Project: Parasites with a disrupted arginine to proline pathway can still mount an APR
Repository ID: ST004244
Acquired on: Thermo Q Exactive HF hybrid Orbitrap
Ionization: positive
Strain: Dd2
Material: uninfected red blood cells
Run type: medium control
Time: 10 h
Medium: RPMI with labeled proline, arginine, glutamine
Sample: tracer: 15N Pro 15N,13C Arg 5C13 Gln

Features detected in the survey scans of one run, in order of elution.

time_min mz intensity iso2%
1.03 146.154 4.4e5 -
1.04 118.123 8.3e5 -
1.04 145.170 1.0e6 -
1.05 145.170 1.1e6 -
1.05 146.154 4.6e5 -
1.05 118.123 8.7e5 -
1.06 118.065 4.2e5 -
1.08 103.131 2.5e6 -
1.09 100.076 2.6e6 -
1.09 158.027 8.6e5 -
1.09 118.065 4.0e5 -
1.10 146.154 4.2e5 -
1.10 169.170 5.1e5 -
1.11 269.034 6.8e5 -
1.11 202.236 5.5e5 -
1.11 198.185 3.4e6 -
1.11 128.143 1.7e6 -
1.11 118.123 7.9e5 -
1.11 146.154 4.9e5 -
1.12 196.170 2.7e6 -
1.12 195.088 1.6e6 -
1.12 272.969 8.0e5 -
1.12 153.077 4.0e5 -
1.12 100.076 2.7e6 -
1.12 341.103 6.0e5 -
1.13 250.987 2.4e6 -
1.13 100.076 2.4e6 -
1.13 186.222 1.1e6 -
1.13 324.076 6.9e5 -
1.14 216.085 4.7e5 -
1.15 169.170 4.8e5 -
1.15 202.236 5.0e5 -
1.16 198.185 3.4e6 -
1.17 153.077 4.7e5 -
1.18 100.076 2.5e6 -
1.18 195.088 1.6e6 -
1.18 118.123 6.2e5 -
1.19 145.170 7.9e5 -
1.20 198.185 3.3e6 -
1.20 355.063 1.9e6 4
1.20 250.987 1.8e6 -
1.20 128.143 1.6e6 -
1.20 145.170 7.5e5 -
1.21 195.088 1.7e6 -
1.22 169.170 4.4e5 -
1.23 171.186 2.2e6 -
1.23 169.170 4.0e5 -
1.24 100.076 2.4e6 -
1.26 100.112 9.8e5 -
1.26 145.170 6.8e5 -
1.26 169.170 4.2e5 -
1.27 158.027 7.3e5 -
1.27 186.222 1.0e6 -
1.28 118.065 3.9e5 -
1.29 103.131 1.5e6 -
1.29 195.088 1.7e6 -
1.30 145.170 5.6e5 -
1.30 186.222 9.6e5 -
1.30 158.027 7.1e5 -
1.32 158.027 7.3e5 -
1.33 250.988 1.2e6 -
1.33 100.076 2.8e6 -
1.34 195.088 1.9e6 -
1.34 128.143 1.3e6 -
1.34 153.077 5.2e5 -
1.36 100.076 2.8e6 -
1.36 158.027 8.4e5 -
1.37 75.100 5.3e5 -
1.37 153.077 5.2e5 -
1.38 128.143 1.2e6 -
1.38 118.065 3.9e5 -
1.39 100.076 2.8e6 -
1.40 265.003 1.4e6 -
1.41 186.222 1.0e6 -
1.42 195.088 2.1e6 -
1.42 250.987 1.1e6 -
1.42 75.100 4.3e5 -
1.42 100.076 2.8e6 -
1.43 100.112 6.3e5 -
1.43 153.077 5.6e5 -
1.44 118.065 4.2e5 -
1.45 100.112 5.5e5 -
1.46 128.143 9.6e5 -
1.46 158.027 7.8e5 -
1.48 158.027 9.0e5 -
1.49 125.090 1.5e6 -
1.49 250.987 1.2e6 -
1.49 128.143 9.1e5 -
1.49 153.077 6.0e5 -
1.49 100.076 3.1e6 -
1.51 100.076 2.9e6 -
1.51 128.143 8.0e5 -
1.52 153.077 7.0e5 -
1.54 100.112 4.4e5 -
1.56 100.076 3.0e6 -
1.56 103.131 6.6e5 -
1.57 195.088 2.2e6 -
1.57 186.222 1.1e6 -
1.58 128.143 7.0e5 -
1.58 100.076 2.8e6 -
1.61 125.090 1.4e6 -
1.61 186.222 1.0e6 -
1.61 250.987 9.0e5 -
1.62 694.612 5.5e5 14
1.64 100.076 2.8e6 -
1.64 186.222 1.0e6 -
1.64 196.170 3.0e6 1
1.64 195.088 2.1e6 -
1.65 758.220 5.3e5 -
1.65 100.076 2.8e6 -
1.67 684.201 9.7e5 37
1.67 560.470 7.1e5 7
1.67 515.413 5.8e5 5
1.67 532.439 1.2e6 6
1.67 663.453 9.9e5 11
1.67 708.510 5.4e5 14
1.67 545.540 5.4e5 -
1.68 610.183 1.3e6 29
1.68 158.027 7.9e5 -
1.69 536.165 1.5e6 24
1.69 195.088 1.6e6 -
1.69 171.186 5.9e5 -
1.70 198.185 3.4e6 -
1.71 100.076 2.4e6 -
1.71 638.308 2.2e6 -
1.71 128.144 4.6e5 -
1.71 634.649 4.2e5 9
1.72 125.091 1.2e6 -
1.72 409.183 7.9e5 -
1.72 201.233 1.1e6 -
1.72 447.346 7.1e5 -
1.72 100.076 2.3e6 -
1.72 336.325 5.3e5 -
1.72 639.311 4.9e5 -
1.73 391.284 1.0e6 -
1.73 479.373 7.5e5 6
1.76 171.138 1.0e6 -
1.76 448.363 5.4e5 -
1.76 431.351 8.0e5 -
1.76 363.252 5.8e5 -
1.77 149.023 1.5e6 -
1.77 172.115 1.7e6 5
1.77 463.378 5.4e5 -
1.77 425.304 7.2e5 -
1.77 313.143 5.3e5 -
1.77 251.046 5.2e5 -
1.78 329.153 4.2e5 -
1.79 116.053 5.1e5 -
1.79 163.075 1.3e6 -
1.80 279.159 5.1e5 -
1.80 343.153 5.0e5 -
1.80 321.166 3.9e5 -
1.80 512.300 1.4e6 5
1.80 546.285 9.0e5 6
1.80 255.232 6.5e5 -
1.80 307.226 6.2e5 -
1.80 269.247 5.5e5 -
1.80 327.078 4.3e5 -
1.80 297.242 4.1e5 -
1.80 713.655 4.0e5 -
1.80 283.263 3.9e5 -
1.80 478.316 3.8e5 -
1.80 325.237 9.8e5 -
1.80 683.607 4.0e5 -
1.80 241.216 3.9e5 -
1.81 250.988 1.8e6 -
1.81 447.383 2.3e6 5
1.81 98.984 7.4e5 -
1.82 707.605 7.0e5 11
1.82 161.132 4.5e5 -
1.82 92.336 5.2e5 -
1.82 95.085 5.2e5 -
1.82 81.070 3.9e5 -
1.83 250.988 3.4e6 -
1.83 657.592 1.2e6 11
1.83 385.346 1.2e6 5
1.83 730.681 1.0e6 13
1.83 429.372 8.3e5 -
1.83 91.054 5.3e5 -
1.84 135.117 7.3e5 -
1.84 105.070 4.8e5 -
1.84 383.367 1.5e6 -
1.84 367.336 6.2e5 -
1.84 397.382 1.9e6 6
1.84 92.336 1.7e6 -
1.84 161.132 1.6e6 -
1.84 92.337 1.5e6 -
1.84 147.117 1.1e6 -
1.84 265.003 1.0e6 -
1.84 395.367 7.8e5 -
1.84 109.101 6.9e5 -
1.84 121.101 6.8e5 -
1.84 219.211 6.4e5 -
1.84 257.226 6.2e5 -
1.84 149.132 5.9e5 -
1.84 381.351 4.9e5 -
1.84 189.164 4.8e5 -
1.84 92.587 4.7e5 -
1.84 203.179 4.5e5 -
1.84 370.341 4.5e5 -
